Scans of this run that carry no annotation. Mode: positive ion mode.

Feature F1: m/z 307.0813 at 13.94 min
62.093	2
97.029	13
98.033	3
105.068	2
109.051	2
110.035	10
113.034	4
114.057	3
114.093	3
119.037	4
121.048	2
126.087	2
127.037	2
128.088	2
128.104	3
130.085	2
135.030	18
136.062	96
137.011	2
137.063	7
144.101	2
152.057	100
153.056	8
159.126	2
163.046	2
165.001	2
166.057	2
198.080	2
210.100	2
220.979	2
231.056	2
250.098	3
251.099	2
256.087	2
285.122	2
290.140	2

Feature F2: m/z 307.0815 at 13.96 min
84.924	2
89.113	2
96.010	2
96.999	2
97.027	11
98.036	2
106.062	3
109.050	2
110.034	5
113.032	4
119.038	4
120.079	4
122.025	3
129.106	6
130.056	3
135.030	10
136.037	2
136.062	83
137.066	8
146.057	2
152.016	2
152.057	100
153.042	10
153.059	9
167.012	2
168.060	3
172.139	2
173.090	2
186.129	3
192.059	3
195.105	2
214.108	2
224.073	2
250.094	2
264.134	2
266.052	2

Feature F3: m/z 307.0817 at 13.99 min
97.028	12
98.985	6
109.055	4
112.036	4
117.071	3
118.090	4
120.068	4
129.103	6
130.051	6
134.047	3
135.031	8
136.035	3
136.062	92
137.060	4
138.076	6
145.047	4
146.045	3
147.109	4
152.057	100
153.043	6
153.059	13
156.076	3
158.119	3
173.127	4
185.125	4
203.047	4
206.053	3
218.059	4
225.141	3
232.075	4
236.977	4
246.105	4
248.162	3
250.101	5
255.130	3
269.158	4

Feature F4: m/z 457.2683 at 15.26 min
101.069	6
116.068	6
128.084	8
129.102	9
132.098	6
133.062	7
164.065	6
165.052	9
177.968	6
178.101	7
182.128	6
183.147	8
185.091	10
185.163	14
186.099	6
187.102	8
192.079	6
214.100	6
215.140	6
216.067	9
219.147	7
228.111	7
229.154	15
235.083	6
240.119	6
241.130	6
242.147	6
245.113	100
246.117	9
258.181	6
311.679	6
325.140	7
355.160	6
365.171	6
405.204	6
454.231	6

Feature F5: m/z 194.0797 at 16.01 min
110.062	47
113.934	41
117.043	69
129.045	47
130.063	43
147.059	45
149.062	39
150.093	29
167.069	49
167.890	43
171.027	39
177.060	43
178.066	88
179.067	45
194.081	100

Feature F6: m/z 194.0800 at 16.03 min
116.969	49
117.064	55
118.055	59
120.045	39
130.072	39
134.961	45
148.078	39
168.088	100
170.068	41
178.068	51
194.083	41

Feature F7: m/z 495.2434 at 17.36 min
120.085	9
122.067	6
129.100	7
130.070	8
145.060	6
153.134	6
162.075	7
166.089	6
170.084	9
171.076	12
183.155	6
186.094	6
202.086	6
222.054	6
225.098	6
230.075	6
231.183	6
235.090	6
247.112	8
248.191	6
256.196	6
257.081	6
259.115	100
260.118	11
261.074	6
262.092	6
267.011	6
279.168	6
284.066	6
287.083	7
295.164	6
304.116	7
331.145	6
363.176	6
403.254	6
435.257	6

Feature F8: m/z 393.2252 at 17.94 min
79.112	3
98.095	4
100.111	3
101.029	3
110.101	3
114.092	20
115.034	3
118.084	5
120.079	3
127.041	3
128.108	100
129.111	13
132.103	3
137.074	3
150.092	3
160.098	8
170.116	3
174.113	4
176.112	3
194.116	4
196.100	3
196.135	5
198.114	5
212.131	5
214.140	4
216.123	6
226.105	3
227.173	6
228.154	3
230.138	22
231.146	3
231.165	4
244.117	3
248.152	4
273.184	9
309.182	4

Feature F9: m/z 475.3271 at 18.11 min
98.059	4
120.076	4
133.087	5
156.066	7
158.025	4
170.001	5
173.137	4
183.151	5
187.145	4
197.127	5
199.142	5
199.177	9
200.117	5
201.117	5
211.143	5
218.127	5
221.136	7
222.036	6
223.063	4
226.095	6
229.107	4
229.155	6
233.097	5
245.115	5
249.040	5
263.139	13
264.145	6
286.140	4
290.099	5
309.290	6
342.185	5
347.131	5
365.182	5
398.171	5
457.882	7
475.325	100

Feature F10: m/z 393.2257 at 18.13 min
96.079	4
110.022	4
110.074	6
112.099	7
114.092	100
115.096	8
118.054	4
127.037	10
134.094	4
140.143	5
141.109	5
146.060	4
149.029	5
150.093	12
151.102	4
156.100	4
160.069	4
173.103	5
174.115	12
180.100	8
182.117	5
194.116	6
198.109	8
199.118	5
200.075	5
201.123	5
216.125	23
217.121	5
227.176	5
241.151	6
273.182	7
317.120	4
318.144	5
334.144	5
339.187	7
391.167	5

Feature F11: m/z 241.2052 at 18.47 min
59.052	7
95.085	15
103.058	6
108.093	8
120.076	5
121.100	11
123.086	8
123.117	100
124.120	16
139.113	5
140.144	20
156.079	6
162.057	7
171.141	8
180.915	5
184.160	6
185.117	12
185.139	7
186.128	5
203.125	7
204.131	5
214.097	8
218.025	5

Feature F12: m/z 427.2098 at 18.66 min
102.071	8
113.061	6
114.092	100
115.090	8
120.082	14
126.093	7
133.064	8
133.085	8
138.132	9
143.029	7
144.048	8
146.062	8
150.099	13
154.088	9
158.963	6
162.090	8
166.088	27
167.015	6
167.051	12
167.091	8
178.107	8
182.123	7
183.085	8
198.118	9
200.126	8
202.985	8
208.095	25
212.108	7
216.124	24
244.095	8
262.159	7
307.165	9
309.168	9
310.162	8
343.166	8
422.116	8

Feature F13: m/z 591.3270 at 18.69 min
128.108	15
178.091	5
199.185	5
203.102	100
204.101	22
208.136	5
212.131	11
213.202	9
215.104	6
221.083	5
230.113	6
231.137	6
241.188	28
242.080	6
242.191	8
243.130	7
245.121	13
248.148	22
249.138	5
263.148	5
269.190	17
277.191	4
305.186	13
307.198	7
316.186	5
325.216	10
326.965	5
343.225	5
361.227	12
371.215	5
420.243	5
460.285	5
564.196	5

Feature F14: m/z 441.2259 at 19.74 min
102.073	8
128.107	100
145.083	7
155.054	8
156.065	11
160.000	7
164.030	7
164.110	6
174.120	7
175.031	9
178.101	7
194.118	7
197.133	8
208.096	8
212.125	8
224.141	9
230.148	14
231.142	6
232.154	9
264.941	7
275.170	11
304.999	8
323.019	5
349.975	8
357.170	11

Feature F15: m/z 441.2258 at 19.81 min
96.081	3
97.026	3
100.110	4
101.117	3
126.091	3
128.107	100
139.062	3
152.105	4
162.090	10
164.107	5
166.086	6
167.087	10
172.076	4
176.075	4
177.985	4
185.165	3
190.089	4
192.076	4
201.100	3
208.097	5
212.128	3
216.126	4
227.131	4
230.138	17
231.143	6
246.961	4
248.154	6
258.073	4
279.176	4
321.185	4
334.017	4
341.130	3
357.182	7
369.100	3
378.990	4
388.204	3

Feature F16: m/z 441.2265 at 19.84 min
86.093	5
96.046	7
100.113	12
109.030	7
111.041	9
120.079	11
128.041	6
128.107	100
129.109	9
132.954	6
143.065	6
146.060	6
157.074	6
159.973	5
162.089	9
164.113	7
166.085	7
166.122	6
167.092	8
178.091	5
189.057	6
200.084	6
208.097	24
212.123	5
225.131	6
230.137	10
231.139	7
264.128	6
267.101	6
297.118	6
301.086	10
311.179	6
314.040	5
321.185	9
394.048	6
398.092	6

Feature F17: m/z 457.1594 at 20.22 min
107.967	6
123.119	5
136.111	6
144.034	5
149.031	5
157.099	5
167.115	5
202.085	5
232.036	4
244.126	5
285.088	5
339.132	9
344.103	5
365.087	3
365.117	7
383.118	16
396.173	6
423.203	5
434.083	5
439.152	7
455.192	7
457.158	100

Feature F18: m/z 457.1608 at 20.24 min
108.044	4
115.961	5
155.119	6
171.003	5
181.078	4
185.073	5
221.994	4
231.080	5
236.039	6
247.083	7
281.147	4
306.124	5
307.126	6
315.102	4
321.130	5
339.132	10
341.115	4
365.114	11
366.109	4
370.173	3
383.118	11
384.113	4
438.057	4
439.157	5
457.159	100

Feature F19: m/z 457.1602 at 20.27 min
132.080	6
149.021	5
180.062	5
191.077	5
198.094	5
207.004	4
208.142	5
268.113	5
283.148	5
339.125	11
365.113	4
373.025	5
383.119	11
384.152	5
457.157	100

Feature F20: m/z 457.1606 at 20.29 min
138.090	6
166.119	7
192.062	6
200.083	7
201.100	6
220.917	6
231.071	7
256.049	7
287.140	6
308.040	6
339.128	8
339.171	6
365.117	5
383.121	11
384.129	5
385.255	6
457.159	100

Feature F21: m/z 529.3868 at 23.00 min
123.116	31
140.145	100
141.142	5
142.150	7
156.137	20
161.059	7
171.123	8
199.162	10
200.162	7
211.145	7
226.173	7
247.071	7
254.212	6
297.282	7
298.267	7
342.263	73
343.262	20
391.931	7
482.388	31
483.388	13
484.391	14
529.383	63

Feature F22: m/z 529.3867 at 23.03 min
121.100	6
123.116	40
124.116	6
140.144	100
141.145	6
156.141	4
182.061	6
198.946	6
199.155	9
200.173	6
212.164	6
240.206	7
254.207	7
268.223	6
276.946	7
282.089	7
297.262	13
298.266	5
307.145	5
310.050	7
342.264	40
343.268	12
344.263	5
355.209	6
382.288	4
387.135	6
464.377	9
482.384	62
483.392	20
484.347	4
486.109	7
529.386	93

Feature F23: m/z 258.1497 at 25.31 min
105.033	5
130.066	12
132.043	8
132.082	4
144.047	13
146.060	8
155.068	5
156.046	5
157.082	5
158.059	14
159.068	8
160.077	6
162.059	4
172.073	17
173.081	9
174.061	4
180.073	5
182.091	8
183.069	22
184.075	44
185.082	32
186.055	22
186.094	9
188.068	5
188.115	6
192.896	4
196.077	13
198.091	100
199.095	13
200.064	5
200.109	5
210.085	5
213.105	4
226.116	5
240.136	6
258.153	6

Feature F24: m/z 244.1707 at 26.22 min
113.053	5
149.923	5
158.060	8
158.876	5
159.069	100
160.073	19
161.076	5
163.142	5
167.079	6
168.085	5
172.076	32
173.083	4
174.088	5
182.013	5
183.066	5
184.076	40
185.083	8
186.090	11
187.094	5
198.088	8
242.152	23
244.169	73

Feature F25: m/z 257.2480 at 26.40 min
82.989	3
89.037	3
103.062	3
116.053	8
118.067	4
120.044	3
130.064	5
137.144	3
144.045	17
158.058	4
158.954	3
159.069	100
162.055	31
171.107	3
172.077	39
173.082	5
174.057	3
175.061	5
176.080	6
184.072	3
186.092	46
188.066	3
200.106	7
214.124	13
242.149	3

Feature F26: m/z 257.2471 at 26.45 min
116.051	3
130.064	3
144.046	5
158.061	7
159.068	100
162.055	27
172.076	19
173.084	5
175.063	11
176.074	2
185.082	3
186.092	36
200.109	4
214.125	3
242.153	2

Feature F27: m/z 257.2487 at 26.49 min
120.044	2
130.065	3
144.044	4
158.060	9
159.068	100
162.055	19
172.076	24
173.084	3
175.064	3
176.073	3
186.091	31
200.106	4
214.122	4
242.151	2

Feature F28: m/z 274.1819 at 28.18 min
130.063	7
133.051	8
144.046	16
145.051	7
158.063	31
159.069	100
160.071	18
162.055	60
163.063	11
172.076	17
173.086	9
175.061	8
177.074	8
186.091	49
187.099	14
188.066	5
189.077	8
197.933	9
200.107	22
214.121	15
228.134	11
231.059	8
246.182	8
256.169	13
274.182	51

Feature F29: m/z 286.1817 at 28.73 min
106.083	6
121.013	7
130.062	6
132.042	12
144.048	6
146.061	18
147.025	7
156.078	11
158.061	27
159.067	21
160.077	6
162.057	5
168.079	5
169.087	6
171.070	8
172.076	11
174.054	13
175.067	8
183.067	17
184.075	63
185.082	19
186.057	14
186.094	6
188.069	13
198.090	100
199.100	19
211.099	7
212.106	6
216.100	6
226.121	15
228.136	9
240.140	22
268.178	6
270.279	6
284.354	7
286.182	17

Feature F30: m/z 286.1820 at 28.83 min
91.056	10
116.048	14
129.072	18
130.067	12
132.043	8
133.071	9
143.072	7
144.047	17
145.055	8
146.059	15
158.061	31
159.068	55
160.078	49
162.056	10
165.065	10
168.080	8
170.100	9
172.075	32
174.054	14
175.060	16
182.093	9
183.066	22
184.076	40
185.081	18
186.054	38
186.078	9
187.088	8
188.070	12
198.093	100
199.098	30
212.110	14
226.124	11
240.136	15
268.168	13
269.117	8
286.180	27

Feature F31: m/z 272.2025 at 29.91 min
130.067	1
146.060	1
158.063	1
159.068	44
160.072	6
168.082	2
172.076	23
173.082	8
174.090	1
184.076	15
185.083	10
186.090	5
187.094	1
198.091	2
199.099	1
270.185	7
272.202	100

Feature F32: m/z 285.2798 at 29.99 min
98.977	3
100.106	3
113.063	3
116.049	6
117.838	3
118.060	2
120.046	3
129.056	3
130.065	5
131.069	2
144.046	6
145.050	2
147.112	2
158.059	11
159.068	100
162.056	22
172.076	30
173.083	9
175.061	11
176.066	4
184.082	3
186.092	22
198.090	5
199.102	4
200.104	6
204.097	2
214.125	4
228.141	3
242.154	2
254.188	2
270.186	11

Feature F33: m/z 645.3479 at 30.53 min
117.090	4
121.017	4
136.114	5
153.004	4
155.002	4
158.963	4
169.047	5
183.098	10
205.056	5
236.063	4
240.092	4
315.102	25
316.111	6
329.152	9
333.120	4
353.232	48
354.238	14
355.241	3
391.312	3
395.240	4
475.211	26
476.222	9
477.221	4
499.285	37
500.290	7
501.280	4
509.204	4
585.029	5
645.345	100

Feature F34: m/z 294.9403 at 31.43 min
115.964	8
128.048	8
146.063	10
150.974	8
154.014	10
158.065	8
159.068	90
160.076	20
172.037	8
172.075	100
173.083	28
182.096	8
184.071	18
185.085	8
186.093	8
195.094	8
198.096	8
199.097	7
200.112	10
210.129	8
212.115	6
213.113	7
228.145	10
242.154	8
270.230	10

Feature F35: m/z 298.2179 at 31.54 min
126.970	4
133.976	4
144.008	4
146.091	4
157.084	5
158.065	8
159.069	100
160.073	15
161.079	4
172.075	88
173.082	11
174.082	5
184.075	10
185.083	10
186.092	7
196.112	5
197.082	5
198.091	11
199.098	7
210.091	4
211.097	4
214.124	10
224.115	4
226.125	5
228.140	7
240.135	5
296.204	5
298.218	77

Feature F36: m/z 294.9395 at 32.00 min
115.966	11
121.105	8
135.118	8
145.051	6
146.056	5
157.079	8
158.061	16
158.966	9
159.068	100
160.078	16
172.076	65
173.087	20
175.121	10
184.079	7
185.084	9
186.094	19
195.117	13
198.092	18
199.097	8
200.108	7
210.091	9
211.101	8
212.100	8
224.108	7
225.110	8
228.136	8
233.231	8
242.158	8
293.197	8

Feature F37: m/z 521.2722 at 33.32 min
104.991	4
119.009	6
205.086	5
215.100	7
256.062	6
297.115	7
305.126	6
339.284	10
351.140	100
352.145	9
379.172	71
380.168	18
381.181	5
384.117	6
389.851	6
521.265	22

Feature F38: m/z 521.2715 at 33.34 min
128.999	7
149.021	8
184.073	14
205.081	7
233.118	8
270.875	7
339.288	6
341.174	6
351.141	100
352.142	29
353.144	5
354.154	7
368.046	6
379.168	48
380.178	11
381.175	6
521.268	12

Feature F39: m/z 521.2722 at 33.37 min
104.991	5
105.113	5
149.019	9
184.073	8
187.073	5
200.948	5
205.080	5
215.101	7
233.106	4
241.100	5
247.100	4
332.116	5
339.287	4
350.172	5
351.139	100
351.200	5
352.143	13
379.169	41
380.172	7

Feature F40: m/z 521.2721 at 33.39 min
104.992	14
107.048	5
116.997	4
123.044	4
138.055	5
149.017	3
186.080	5
187.076	4
194.076	5
205.087	7
222.018	5
288.969	5
333.078	4
339.292	5
351.140	100
352.144	16
353.146	8
357.205	4
371.245	4
379.170	19
379.241	5
380.181	5
397.171	5
501.351	5
519.372	4

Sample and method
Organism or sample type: Pseudomonas aeruginosa
MS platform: maXis
Preparation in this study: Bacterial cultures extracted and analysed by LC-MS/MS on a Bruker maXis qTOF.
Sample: genotype: phzF2 transposon insertion mutant; strain: PAO1 phzF2 transposon mutant
Project: Paeruginosa PAO1 - PhzF2 metabolomics
Repository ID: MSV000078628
